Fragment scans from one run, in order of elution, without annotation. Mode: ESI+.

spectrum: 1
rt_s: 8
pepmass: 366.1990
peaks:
88.1090|387
201.0356|103
223.0969|52
279.0811|999
282.1660|46
349.2799|41

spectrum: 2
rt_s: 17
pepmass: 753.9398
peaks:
133.0798|838
177.1041|483
327.1881|416
371.2125|440
415.2373|389
745.6458|447
748.0804|999
748.4158|655
749.6490|485
749.9008|678

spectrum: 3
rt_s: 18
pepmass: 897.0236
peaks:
133.0859|90
177.1111|54
862.0118|178
870.5267|999
888.5108|82
891.1738|57
891.5142|59
892.7637|65
893.0163|93
897.0305|543

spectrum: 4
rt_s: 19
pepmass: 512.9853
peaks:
89.0565|430
133.0798|644
177.1036|332
327.1867|177
371.2125|175
415.2366|236
459.2603|234
495.9388|587
501.9473|239
507.2901|999

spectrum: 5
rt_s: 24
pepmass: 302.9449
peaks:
136.9342|100
138.9326|999
204.9591|40
220.9339|385

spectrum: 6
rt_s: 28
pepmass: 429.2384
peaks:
346.9376|18
356.2657|25
358.2711|45
369.0007|368
369.1979|28
374.2727|16
376.2811|37
412.1796|46
429.2330|999

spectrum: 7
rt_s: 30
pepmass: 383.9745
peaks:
88.1110|19
288.9299|18
293.9820|112
337.9745|63
346.0117|22
346.0253|45
349.1906|20
349.2105|24
367.2677|88
383.9766|999

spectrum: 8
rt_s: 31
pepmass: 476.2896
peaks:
88.0786|18
88.1128|357
89.1161|152
105.0692|20
177.1644|20
393.2258|37
441.3349|30
459.2116|26
459.3424|48
476.2909|999

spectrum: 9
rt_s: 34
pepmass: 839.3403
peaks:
425.1366|297
453.1676|999
839.3418|146

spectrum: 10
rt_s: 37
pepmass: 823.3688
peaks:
409.1624|271
437.1942|999
823.3653|387

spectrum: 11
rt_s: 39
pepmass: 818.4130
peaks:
119.0856|109
135.0799|42
281.1353|70
387.1762|237
404.2076|131
415.2123|999
432.2430|516
818.4208|391

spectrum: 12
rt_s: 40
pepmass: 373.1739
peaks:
59.0628|940
313.1599|68
355.2605|67
356.1086|58
356.2183|42
373.1770|999

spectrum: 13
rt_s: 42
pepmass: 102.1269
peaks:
60.0471|455
60.0836|288
102.1282|999

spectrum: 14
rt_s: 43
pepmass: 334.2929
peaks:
105.0337|42
149.0593|299
150.0632|280
151.0650|220
242.2463|136
281.2502|27
286.2757|68
317.1305|115
317.2511|37
334.2948|999

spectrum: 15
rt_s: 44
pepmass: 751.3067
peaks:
337.1049|174
437.1959|999
453.1714|47
751.3094|215

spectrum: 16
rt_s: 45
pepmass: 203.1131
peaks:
82.9990|999
101.0087|726
120.9642|80
143.0192|134
143.0571|660
146.0702|47
161.1088|49
203.1135|178

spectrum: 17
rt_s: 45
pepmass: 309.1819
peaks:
84.0838|34
85.0431|26
189.0426|29
193.1254|26
226.1565|32
267.1450|58
291.1656|57
291.2313|32
292.1333|49
309.1856|999

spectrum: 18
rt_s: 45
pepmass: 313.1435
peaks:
65.0396|46
91.0555|884
149.0223|999
205.0852|357
235.2075|54
239.0679|66
253.2093|67
296.2268|186
313.1450|573

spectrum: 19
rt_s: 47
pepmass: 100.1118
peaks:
55.0574|999
83.0872|807
100.1145|923

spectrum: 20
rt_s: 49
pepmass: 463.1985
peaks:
59.0637|213
342.9838|276
365.1404|800
380.9551|242
381.1104|924
403.1394|249
403.1971|175
445.3248|230
446.1035|161
463.1993|999

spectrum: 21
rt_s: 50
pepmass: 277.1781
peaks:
98.9753|790
156.9342|165
157.0180|999
161.0978|167
193.1229|156
203.1075|152
216.9889|129
217.0733|304
217.1100|148
221.1178|526

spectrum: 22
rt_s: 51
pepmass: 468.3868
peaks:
89.0612|64
133.0853|85
177.1125|37
184.0734|593
239.1500|29
283.1750|598
415.3156|36
450.3022|76
451.3629|181
468.3878|999

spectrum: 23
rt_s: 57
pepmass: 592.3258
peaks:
88.1124|190
133.0872|16
281.2446|9
365.1366|14
396.1779|9
495.3864|55
512.4144|120
532.2738|20
574.3741|18
592.3289|999

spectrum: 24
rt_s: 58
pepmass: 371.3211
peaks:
59.0630|999
88.1139|83
129.0562|180
241.1748|52
251.0073|53
251.0230|53
268.2611|915
371.3196|865

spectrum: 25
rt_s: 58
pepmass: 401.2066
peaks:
59.0627|741
88.1130|221
89.1146|64
296.9680|51
340.9724|38
341.0917|59
401.2103|999

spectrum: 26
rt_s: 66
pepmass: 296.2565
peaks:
149.0225|999
205.0853|139
279.1588|274
296.2550|48

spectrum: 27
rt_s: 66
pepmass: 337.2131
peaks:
59.0626|684
254.1547|31
279.0943|42
337.2126|999

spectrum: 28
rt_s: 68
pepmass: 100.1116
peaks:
55.0572|999
83.0871|761
100.1142|861

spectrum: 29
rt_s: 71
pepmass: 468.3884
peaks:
89.0628|90
104.1062|39
133.0874|75
177.1109|81
184.0752|113
239.1510|48
283.1759|624
433.3315|40
451.3710|173
468.3918|999

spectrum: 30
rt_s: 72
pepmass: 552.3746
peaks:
184.0727|141
476.3167|72
494.3242|999
552.3728|202

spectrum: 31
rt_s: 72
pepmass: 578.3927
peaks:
184.0729|179
502.3285|65
520.3416|999
578.3904|153

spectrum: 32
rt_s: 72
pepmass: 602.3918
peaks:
184.0735|146
526.3284|67
544.3411|999
602.3949|143

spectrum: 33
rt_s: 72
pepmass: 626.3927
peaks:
184.0736|112
550.3308|56
568.3405|999
626.3920|118

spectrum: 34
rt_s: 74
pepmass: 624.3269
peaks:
461.2048|240
483.2453|233
503.1831|66
507.2434|45
521.2208|40
523.3385|38
542.3190|728
564.3035|69
566.3194|122
624.3191|999

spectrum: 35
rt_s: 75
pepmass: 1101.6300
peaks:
499.2227|17
523.2170|24
558.2953|135
582.2949|156
1101.6290|999

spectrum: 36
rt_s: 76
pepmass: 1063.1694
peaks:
483.2513|13
520.3405|56
521.3428|11
542.3246|40
543.3243|30
544.3401|45
1039.6749|22
1040.6815|14
1061.6561|30
1063.1599|999

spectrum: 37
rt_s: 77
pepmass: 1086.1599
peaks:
483.2503|153
507.2485|205
542.3225|557
543.3255|150
566.3237|544
567.3232|145
1061.6514|114
1061.6892|30
1062.6556|190
1086.1533|999

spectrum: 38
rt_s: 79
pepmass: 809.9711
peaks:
104.1094|110
483.2469|220
499.2201|159
542.3233|422
543.3136|47
550.3349|51
558.2959|999
566.3226|135
692.1938|119
809.9590|601

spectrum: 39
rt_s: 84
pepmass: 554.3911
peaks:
184.0734|347
496.3406|999
554.3945|158

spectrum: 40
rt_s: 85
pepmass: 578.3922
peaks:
184.0733|102
502.3303|57
520.3401|999
578.3927|143

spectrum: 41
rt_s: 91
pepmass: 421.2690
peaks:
169.0249|505
185.0809|144
256.9662|252
257.0029|169
320.1991|182
326.0446|114
338.9709|339
346.0236|225
404.2384|249
421.2708|999

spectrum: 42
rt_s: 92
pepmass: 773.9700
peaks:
104.1078|54
459.2535|148
475.2192|96
518.3204|443
519.3287|52
534.2971|999
611.1697|71
773.9709|224

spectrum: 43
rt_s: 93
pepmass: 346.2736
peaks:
98.9837|153
174.9907|96
194.0254|31
251.0031|67
252.9946|64
284.0237|88
302.0335|70
328.0129|45
329.0071|336
346.2766|999

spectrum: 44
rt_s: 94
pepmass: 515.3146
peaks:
104.1059|100
162.9462|19
313.2736|31
419.2547|21
431.1880|28
475.2132|24
478.2655|33
478.3319|116
485.7785|52
515.3140|999

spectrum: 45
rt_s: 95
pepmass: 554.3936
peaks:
184.0729|143
478.3303|82
496.3404|999
554.3941|131

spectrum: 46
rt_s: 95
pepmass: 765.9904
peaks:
459.2475|286
518.3223|999
765.9872|254

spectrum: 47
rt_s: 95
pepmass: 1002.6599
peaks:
104.1064|6
496.3402|52
510.3599|8
518.3201|29
616.1753|7
754.9832|9
910.5536|5
991.6768|125
1002.6594|999

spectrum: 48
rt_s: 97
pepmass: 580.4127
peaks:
184.0724|236
504.3458|51
522.3563|999
580.4061|133

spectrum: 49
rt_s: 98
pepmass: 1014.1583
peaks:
459.2456|340
518.3205|999
519.3243|202
1014.1533|686

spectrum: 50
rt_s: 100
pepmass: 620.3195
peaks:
104.1074|32
162.9464|10
184.0724|34
321.2109|24
445.2017|24
457.2030|40
501.2309|21
504.2740|66
560.3033|117
620.3246|999

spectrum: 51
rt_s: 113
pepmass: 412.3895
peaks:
59.0628|428
88.1149|61
100.1129|313
325.1924|68
325.2858|29
329.1224|28
395.2656|35
395.3200|54
395.3550|32
412.3889|999

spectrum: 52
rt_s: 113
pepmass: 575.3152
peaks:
59.0631|105
104.1065|8
434.2494|6
455.2762|13
473.2589|11
515.1414|11
515.2984|15
532.3572|13
557.3818|13
575.3148|999

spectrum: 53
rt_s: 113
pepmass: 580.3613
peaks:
184.0733|282
504.3408|51
522.3563|999
580.3623|868

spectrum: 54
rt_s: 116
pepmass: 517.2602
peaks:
104.1099|99
119.0849|240
161.0180|68
328.2926|89
383.1926|57
413.2665|53
434.2460|60
457.2841|114
458.2944|962
517.2571|999

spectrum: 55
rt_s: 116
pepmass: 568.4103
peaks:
184.0735|119
492.3460|58
510.3566|999
568.4084|152

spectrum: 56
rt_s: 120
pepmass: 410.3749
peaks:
59.0626|409
149.0236|17
165.0917|19
294.2115|21
375.2485|32
393.3312|20
410.3759|999

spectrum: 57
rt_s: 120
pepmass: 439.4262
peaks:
88.1123|656
239.1503|71
240.1508|49
267.2868|74
319.1948|255
352.3272|53
379.2151|67
421.2844|37
422.3602|95
439.4272|999

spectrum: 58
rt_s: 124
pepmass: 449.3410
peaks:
59.0635|282
88.1132|212
329.2400|39
366.1698|19
389.1791|20
389.2031|61
389.2805|26
413.3457|35
431.3517|25
449.3346|999

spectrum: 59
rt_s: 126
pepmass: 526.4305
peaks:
184.0723|999
185.0768|444
186.0775|296
327.1958|59
508.3653|112

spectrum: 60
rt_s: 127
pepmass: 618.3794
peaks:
88.1131|162
454.2106|17
531.2654|11
533.3396|9
547.3472|7
558.4457|54
559.1783|12
618.3784|999

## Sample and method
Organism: Rattus norvegicus
Material: plasma
Method: RP LC-QTOF
Project: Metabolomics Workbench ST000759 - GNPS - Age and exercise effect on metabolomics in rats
